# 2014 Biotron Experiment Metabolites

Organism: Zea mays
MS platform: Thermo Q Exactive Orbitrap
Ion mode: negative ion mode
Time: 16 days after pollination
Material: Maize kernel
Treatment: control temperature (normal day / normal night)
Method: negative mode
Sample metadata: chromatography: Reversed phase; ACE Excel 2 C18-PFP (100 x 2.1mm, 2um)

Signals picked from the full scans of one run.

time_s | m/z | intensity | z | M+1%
207 | 139.0035 | 4.8e4 | - | -
208 | 147.0662 | 1.3e5 | - | -
210 | 88.9869 | 8.8e4 | - | -
210 | 220.9391 | 1.3e5 | - | -
211 | 384.0283 | 1.3e5 | - | -
211 | 111.0085 | 6.1e4 | - | -
212 | 249.0570 | 1.4e5 | 1 | 12
212 | 378.0111 | 8.5e4 | - | -
212 | 334.0042 | 7.6e4 | - | -
212 | 179.0382 | 4.3e5 | 1 | 7
212 | 90.9935 | 5.1e4 | - | -
212 | 247.0257 | 9.5e4 | - | -
212 | 445.9995 | 4.5e4 | - | -
212 | 360.0309 | 3.9e4 | - | -
213 | 300.0253 | 9.0e4 | - | -
213 | 270.0357 | 5.1e4 | - | -
213 | 347.9786 | 4.3e4 | - | -
213 | 316.0414 | 4.8e5 | 1 | 12
213 | 180.0663 | 4.6e5 | - | -
213 | 383.1217 | 1.7e5 | - | -
213 | 310.0245 | 1.2e5 | - | -
213 | 325.9962 | 9.7e4 | - | -
213 | 452.0164 | 4.1e4 | - | -
213 | 238.0253 | 5.9e4 | - | -
214 | 297.1187 | 4.8e4 | - | -
214 | 306.0125 | 5.7e4 | - | -
217 | 92.0066 | 1.6e5 | - | -
217 | 170.0457 | 4.7e4 | - | -
219 | 188.0563 | 1.0e5 | - | -
220 | 210.0379 | 4.0e4 | - | -
221 | 146.9610 | 1.7e5 | - | -
221 | 111.0085 | 6.1e4 | - | -
223 | 111.0085 | 6.1e4 | - | -
224 | 111.0085 | 5.2e4 | - | -
226 | 111.0085 | 5.6e4 | - | -
227 | 540.0531 | 8.1e4 | 1 | 22
227 | 731.0918 | 4.5e4 | - | -
228 | 730.0895 | 1.8e5 | - | -
228 | 752.0722 | 3.9e4 | - | -
228 | 708.1078 | 3.0e5 | - | -
228 | 662.1020 | 2.9e5 | - | -
229 | 685.0923 | 7.2e4 | 1 | 25
229 | 121.0294 | 3.8e4 | - | -
229 | 663.1094 | 2.9e5 | 1 | 24
230 | 111.0085 | 5.2e4 | - | -
231 | 709.1099 | 7.8e4 | - | -
231 | 100.0036 | 1.0e5 | - | -
233 | 196.8940 | 4.2e4 | - | -
234 | 111.0085 | 5.7e4 | - | -
235 | 96.9597 | 1.9e5 | - | -
239 | 111.0085 | 6.0e4 | - | -
239 | 146.9466 | 9.5e4 | - | -
240 | 100.0036 | 9.5e4 | - | -
241 | 112.9822 | 5.2e4 | - | -
241 | 206.9725 | 6.3e4 | - | -
242 | 146.9610 | 1.7e5 | - | -
243 | 111.0085 | 5.2e4 | - | -
250 | 112.9822 | 5.7e4 | - | -
251 | 90.9926 | 6.2e4 | - | -
252 | 117.0556 | 2.8e5 | - | -
253 | 111.0085 | 5.6e4 | - | -
253 | 146.9610 | 1.7e5 | - | -
253 | 188.9328 | 7.6e4 | - | -
254 | 185.0428 | 8.7e4 | - | -
254 | 260.0229 | 4.3e4 | - | -
255 | 100.0036 | 9.7e4 | - | -
256 | 111.0085 | 5.3e4 | - | -
257 | 286.9334 | 5.0e4 | - | -
259 | 111.0085 | 5.1e4 | - | -
259 | 200.9329 | 9.8e4 | - | -
260 | 146.9610 | 1.6e5 | - | -
262 | 89.9909 | 1.9e5 | - | -
262 | 84.9902 | 1.6e5 | - | -
262 | 429.1245 | 3.9e4 | - | -
262 | 139.0035 | 4.0e4 | - | -
264 | 188.9125 | 1.5e5 | - | -
264 | 314.9322 | 9.2e4 | - | -
265 | 110.9698 | 4.4e5 | - | -
265 | 228.9597 | 1.0e5 | - | -
265 | 201.9683 | 5.8e4 | - | -
267 | 248.9183 | 1.1e5 | - | -
268 | 112.9822 | 6.1e4 | - | -
269 | 240.9103 | 4.8e4 | - | -
271 | 150.9628 | 4.8e4 | - | -
272 | 198.9179 | 6.1e4 | - | -
272 | 100.0036 | 1.1e5 | - | -
273 | 141.0193 | 5.9e4 | - | -
273 | 111.0085 | 5.3e4 | - | -
276 | 111.0085 | 5.1e4 | - | -
277 | 174.9339 | 5.2e4 | - | -
278 | 424.9192 | 6.4e4 | - | -
278 | 111.0085 | 5.2e4 | - | -
278 | 262.9353 | 9.6e4 | - | -
278 | 284.9171 | 4.7e4 | - | -
279 | 112.9725 | 4.3e4 | - | -
280 | 204.0876 | 4.7e4 | - | -
282 | 100.0036 | 9.4e4 | - | -
284 | 128.9472 | 4.3e4 | - | -
285 | 90.9934 | 5.1e4 | - | -
285 | 173.9369 | 5.1e4 | - | -
285 | 199.9400 | 3.8e4 | - | -
287 | 75.0080 | 1.3e5 | - | -
287 | 111.0085 | 4.2e4 | - | -
288 | 408.1440 | 4.3e4 | - | -
288 | 92.0065 | 1.6e5 | - | -
291 | 196.9410 | 1.3e5 | - | -
291 | 376.9020 | 5.1e4 | - | -
291 | 111.0085 | 4.9e4 | - | -
292 | 266.9232 | 9.9e4 | - | -
292 | 199.0222 | 5.8e4 | - | -
292 | 131.0348 | 3.7e5 | - | -
294 | 146.9610 | 1.8e5 | - | -
294 | 221.0044 | 4.9e4 | - | -
296 | 126.9793 | 1.2e5 | - | -
297 | 308.9151 | 9.1e4 | - | -
298 | 111.0085 | 5.7e4 | - | -
299 | 268.9522 | 8.2e4 | - | -
299 | 256.9004 | 4.9e4 | - | -
299 | 152.9585 | 1.1e5 | - | -
300 | 128.9805 | 6.0e4 | - | -
300 | 90.9933 | 5.2e4 | - | -
300 | 388.8738 | 4.0e4 | - | -
300 | 75.0081 | 1.4e5 | - | -
300 | 111.0085 | 5.3e4 | - | -
301 | 199.9357 | 8.8e4 | - | -
301 | 112.9822 | 5.5e4 | - | -
303 | 312.9420 | 2.0e5 | - | -
303 | 196.9206 | 1.4e5 | - | -
304 | 90.9920 | 7.7e4 | - | -
305 | 117.0556 | 6.4e4 | - | -
307 | 222.9195 | 6.3e4 | - | -
307 | 186.9647 | 6.4e4 | - | -
308 | 218.9457 | 2.0e5 | - | -
308 | 290.9345 | 6.1e4 | - | -
309 | 111.0086 | 5.2e4 | - | -
310 | 418.9021 | 4.3e4 | - | -
310 | 178.9831 | 5.1e4 | - | -
311 | 144.9229 | 4.7e4 | - | -
311 | 232.9023 | 7.8e4 | - | -
312 | 111.0085 | 5.1e4 | - | -
313 | 318.8295 | 5.9e4 | - | -
313 | 92.0066 | 1.6e5 | - | -
314 | 224.9629 | 1.6e5 | - | -
314 | 144.9422 | 7.7e4 | - | -
314 | 402.8982 | 4.2e4 | - | -
316 | 92.0065 | 1.6e5 | - | -
317 | 170.9214 | 7.2e4 | - | -
317 | 111.0085 | 4.9e4 | - | -
317 | 78.9585 | 3.8e4 | - | -
318 | 334.9106 | 1.3e5 | - | -
319 | 170.9414 | 2.2e5 | - | -
319 | 223.0645 | 1.0e5 | - | -
320 | 154.9465 | 5.3e4 | - | -
320 | 204.9018 | 4.4e4 | - | -
322 | 172.9403 | 8.0e4 | - | -
322 | 111.0085 | 4.8e4 | - | -
323 | 246.9447 | 1.9e5 | - | -
324 | 96.9597 | 2.0e5 | - | -
324 | 178.9576 | 9.4e4 | - | -
324 | 208.9465 | 8.9e4 | - | -
325 | 176.9358 | 2.8e5 | - | -
325 | 92.0066 | 1.6e5 | - | -
325 | 240.9282 | 1.5e5 | - | -
326 | 92.0066 | 1.7e5 | - | -
328 | 112.9822 | 4.8e4 | - | -
329 | 197.9398 | 1.3e5 | - | -
329 | 99.0084 | 7.9e4 | - | -
329 | 90.9920 | 7.4e4 | - | -
331 | 96.9597 | 2.2e5 | - | -
333 | 88.9966 | 4.2e4 | - | -
334 | 146.9610 | 1.7e5 | - | -
335 | 111.0085 | 5.2e4 | - | -
335 | 91.0126 | 4.1e4 | - | -
335 | 96.9597 | 2.0e5 | - | -
337 | 96.9597 | 2.1e5 | - | -
338 | 111.0085 | 4.9e4 | - | -
344 | 111.0085 | 5.0e4 | - | -
345 | 142.9749 | 5.0e4 | - | -
345 | 90.9936 | 4.5e4 | - | -
346 | 188.9074 | 5.5e4 | - | -
348 | 75.0081 | 1.4e5 | - | -
352 | 75.0081 | 1.5e5 | - | -
354 | 111.0085 | 4.6e4 | - | -
354 | 90.9920 | 4.6e4 | - | -
354 | 380.0814 | 1.1e5 | 1 | 15
355 | 92.0065 | 1.7e5 | - | -
355 | 100.0036 | 1.5e5 | - | -
355 | 96.9597 | 2.1e5 | - | -
355 | 302.0654 | 1.3e5 | - | -
355 | 304.0632 | 4.8e4 | - | -
356 | 266.0894 | 6.7e4 | - | -
357 | 112.9726 | 4.6e4 | - | -
357 | 90.9937 | 4.1e4 | - | -
357 | 75.0081 | 1.3e5 | - | -
361 | 567.9156 | 4.4e4 | 1 | 29
361 | 112.9822 | 5.6e4 | - | -
361 | 328.8938 | 4.2e4 | - | -
362 | 96.9597 | 2.1e5 | - | -
363 | 111.0085 | 3.8e4 | - | -
364 | 111.0085 | 4.0e4 | - | -
365 | 96.9597 | 2.0e5 | - | -
365 | 75.0081 | 1.5e5 | - | -
365 | 185.0428 | 7.0e4 | - | -
365 | 117.0556 | 3.0e5 | 1 | 6
366 | 78.9585 | 3.9e4 | - | -
366 | 146.9610 | 1.6e5 | - | -
366 | 413.0681 | 4.9e4 | - | -
367 | 323.0984 | 1.3e5 | 1 | 15
367 | 345.0802 | 1.3e5 | 1 | 16
367 | 103.0033 | 4.2e4 | - | -
367 | 277.0924 | 3.7e5 | 1 | 13
368 | 100.0036 | 1.6e5 | - | -
368 | 98.0243 | 8.6e4 | - | -
368 | 111.0086 | 5.2e4 | - | -
368 | 129.0194 | 4.9e4 | - | -
369 | 146.9610 | 1.6e5 | - | -
369 | 112.9726 | 4.5e4 | - | -
369 | 90.9937 | 4.1e4 | - | -
369 | 112.9822 | 5.7e4 | - | -
370 | 309.1192 | 3.8e4 | - | -
371 | 505.9885 | 6.0e4 | - | -
371 | 130.0144 | 5.3e4 | - | -
372 | 173.0816 | 5.2e4 | - | -
373 | 75.0081 | 1.3e5 | - | -
374 | 341.0909 | 4.4e4 | - | -
374 | 131.0348 | 1.6e5 | 1 | 6
374 | 78.9585 | 3.9e4 | - | -
376 | 111.0086 | 4.2e4 | - | -
376 | 744.0828 | 4.2e4 | - | -
377 | 371.5375 | 8.5e4 | - | -
377 | 96.9597 | 2.0e5 | - | -
377 | 91.0128 | 4.5e4 | - | -
379 | 112.9822 | 5.9e4 | - | -
379 | 277.0858 | 9.1e4 | 1 | 15
379 | 686.0976 | 7.1e4 | - | -
379 | 197.9629 | 4.6e4 | - | -
379 | 90.9937 | 4.1e4 | - | -
380 | 664.1186 | 2.8e5 | 1 | 24
381 | 100.0036 | 1.4e5 | - | -
381 | 182.0459 | 8.1e4 | - | -
381 | 368.0337 | 5.0e4 | - | -
381 | 164.0716 | 2.4e5 | 1 | 10
381 | 318.0090 | 6.8e4 | - | -
381 | 430.0045 | 4.1e4 | - | -
382 | 232.0591 | 3.8e5 | 1 | 13
382 | 294.0294 | 1.0e5 | - | -
382 | 112.9724 | 4.8e4 | - | -
382 | 310.0012 | 1.2e5 | 1 | 14
382 | 318.0601 | 6.8e4 | - | -
382 | 372.0798 | 4.9e4 | - | -
382 | 328.0899 | 2.0e5 | 1 | 11
382 | 418.0597 | 1.7e5 | 1 | 14
382 | 300.0462 | 1.3e5 | 1 | 13
382 | 362.0165 | 7.2e4 | - | -
382 | 412.0426 | 5.6e4 | - | -
382 | 380.0611 | 4.1e4 | - | -
383 | 486.0465 | 5.5e4 | - | -
383 | 340.0423 | 4.1e4 | - | -
383 | 129.9757 | 9.9e4 | - | -
383 | 441.1240 | 8.7e4 | 1 | 17
383 | 111.0086 | 4.5e4 | - | -
383 | 155.9913 | 3.9e4 | - | -
384 | 88.0035 | 1.3e5 | - | -
384 | 84.0085 | 6.0e4 | - | -
386 | 347.0984 | 7.5e4 | 1 | 22
388 | 104.9537 | 1.6e5 | - | -
390 | 544.8888 | 1.0e5 | - | -
391 | 485.1511 | 4.2e4 | - | -
394 | 136.9096 | 4.3e4 | - | -
394 | 257.0775 | 1.6e5 | 1 | 13
394 | 303.0836 | 8.9e4 | 1 | 16
394 | 484.0480 | 1.8e5 | 1 | 18
394 | 230.5295 | 8.5e4 | 2 | 16
395 | 312.0720 | 3.0e5 | 1 | 14
395 | 111.0086 | 5.5e4 | - | -
395 | 141.0306 | 5.1e4 | - | -
395 | 279.1081 | 8.7e4 | - | -
396 | 271.9407 | 1.9e5 | - | -
396 | 380.0601 | 5.0e4 | - | -
396 | 96.9597 | 2.1e5 | - | -
396 | 538.1269 | 9.8e4 | 1 | 21
396 | 154.9959 | 4.0e4 | - | -
397 | 344.0986 | 8.5e4 | 1 | 19
397 | 75.0081 | 1.4e5 | - | -
398 | 558.0928 | 2.8e5 | 1 | 24
398 | 111.0085 | 8.2e4 | - | -
398 | 200.0565 | 7.2e4 | - | -
398 | 401.1090 | 4.2e4 | - | -
398 | 580.0765 | 1.2e5 | 1 | 25
398 | 230.9558 | 1.2e5 | - | -
398 | 204.9562 | 9.1e4 | - | -
398 | 128.9749 | 7.2e4 | - | -
399 | 287.0995 | 7.1e4 | - | -
399 | 137.0243 | 5.6e4 | - | -
400 | 345.0820 | 2.3e5 | 1 | 17
400 | 299.0768 | 1.7e5 | 1 | 15
400 | 367.0645 | 8.3e4 | 1 | 19
400 | 368.0979 | 3.9e4 | - | -
400 | 111.0085 | 6.1e4 | - | -
400 | 403.1824 | 3.8e4 | - | -
401 | 359.0265 | 9.5e4 | - | -
401 | 291.0397 | 1.5e5 | - | -
401 | 219.0403 | 1.3e5 | - | -
401 | 261.0060 | 6.3e4 | - | -
401 | 281.0405 | 4.9e4 | - | -
401 | 283.0684 | 4.5e4 | - | -
401 | 221.0371 | 4.5e4 | - | -
401 | 272.4413 | 3.9e4 | 2 | 37
401 | 427.0137 | 3.8e4 | - | -
402 | 156.0666 | 4.4e5 | - | -
402 | 365.0436 | 9.8e4 | - | -
402 | 259.0582 | 5.3e4 | - | -
402 | 347.0971 | 8.0e4 | 1 | 18
402 | 246.0591 | 6.5e4 | - | -
402 | 435.1504 | 4.6e4 | - | -
402 | 482.9615 | 9.0e4 | - | -
403 | 384.0927 | 2.5e5 | 1 | 17
403 | 279.1081 | 1.6e5 | 1 | 13
403 | 452.0803 | 6.2e4 | - | -
403 | 357.0891 | 4.1e4 | - | -
403 | 157.0699 | 4.0e4 | - | -
404 | 267.0730 | 3.9e4 | - | -
404 | 321.0727 | 5.6e4 | - | -
405 | 292.0415 | 5.6e4 | - | -
405 | 174.0593 | 5.4e4 | - | -
405 | 276.0616 | 4.4e4 | - | -
405 | 422.0651 | 4.1e4 | - | -
405 | 354.0777 | 1.6e5 | - | -
405 | 287.0877 | 1.2e5 | 1 | 13
405 | 348.0605 | 4.1e4 | - | -
405 | 224.0537 | 1.6e5 | - | -
405 | 241.0831 | 5.5e4 | - | -
405 | 355.0738 | 4.0e4 | - | -
406 | 306.0938 | 4.9e4 | - | -
407 | 102.9486 | 5.7e4 | - | -
408 | 246.0976 | 5.2e4 | - | -
408 | 149.0275 | 4.6e4 | - | -
409 | 498.0995 | 4.3e4 | - | -
409 | 430.1128 | 2.1e5 | 1 | 17
410 | 152.0351 | 5.4e4 | - | -
410 | 296.1000 | 4.6e4 | - | -
411 | 111.0085 | 3.4e5 | 1 | 5
411 | 255.0121 | 1.7e5 | 1 | 10
411 | 187.0247 | 1.3e5 | - | -
411 | 225.0879 | 7.6e4 | - | -
411 | 211.0223 | 4.0e4 | - | -
411 | 276.9940 | 3.9e4 | - | -
411 | 322.9994 | 4.4e4 | - | -
412 | 197.9629 | 3.8e4 | - | -
413 | 146.9610 | 1.5e5 | - | -
414 | 129.0557 | 2.3e5 | 1 | 8
414 | 372.9015 | 7.7e4 | - | -
414 | 383.0509 | 6.5e4 | 2 | 30
415 | 258.9158 | 2.4e5 | - | -
415 | 131.0713 | 4.7e4 | - | -
415 | 197.0426 | 4.6e4 | - | -
415 | 377.1083 | 3.8e5 | 1 | 20
415 | 445.0963 | 7.8e4 | 1 | 18
416 | 530.1507 | 4.7e4 | 1 | 30
417 | 326.9026 | 1.6e5 | - | -
417 | 612.8751 | 4.2e4 | - | -
417 | 92.0066 | 2.1e5 | - | -
417 | 243.9467 | 6.5e4 | - | -
418 | 120.0124 | 4.5e4 | - | -
418 | 96.9597 | 2.0e5 | - | -
418 | 331.0666 | 1.5e5 | 1 | 15
418 | 112.9822 | 8.9e4 | - | -
418 | 91.0008 | 6.1e4 | - | -
419 | 320.8856 | 7.7e4 | - | -
419 | 248.9090 | 6.7e4 | - | -
419 | 186.9295 | 5.3e4 | - | -
419 | 124.9835 | 4.1e4 | - | -
420 | 180.8994 | 1.1e5 | - | -
421 | 206.0457 | 5.8e4 | - | -
421 | 231.9311 | 8.6e4 | - | -
421 | 379.0679 | 4.5e4 | - | -
421 | 96.9597 | 2.2e5 | - | -
422 | 311.0805 | 1.8e5 | 1 | 15
422 | 173.0816 | 8.2e4 | - | -
424 | 189.0768 | 1.2e5 | - | -
425 | 309.1089 | 1.8e5 | 1 | 20
425 | 471.1355 | 8.2e4 | 1 | 23
425 | 331.0909 | 5.3e4 | - | -
425 | 91.0125 | 4.8e4 | - | -
425 | 382.5497 | 2.3e5 | - | -
425 | 401.1086 | 4.6e4 | - | -
426 | 315.0714 | 1.2e5 | 1 | 14
426 | 120.0124 | 1.1e5 | - | -
427 | 114.9897 | 1.2e5 | - | -
427 | 394.8907 | 8.6e4 | - | -
427 | 300.0906 | 5.9e4 | - | -
427 | 452.9224 | 5.7e4 | - | -
427 | 475.1450 | 5.3e4 | - | -
427 | 331.1036 | 1.6e5 | 1 | 16
427 | 377.1083 | 1.4e5 | 1 | 17
428 | 83.0245 | 1.7e5 | - | -
429 | 237.0765 | 3.9e4 | - | -
429 | 368.0978 | 8.3e4 | 1 | 20
429 | 167.0324 | 2.0e5 | - | -
429 | 235.0195 | 1.6e5 | 1 | 10
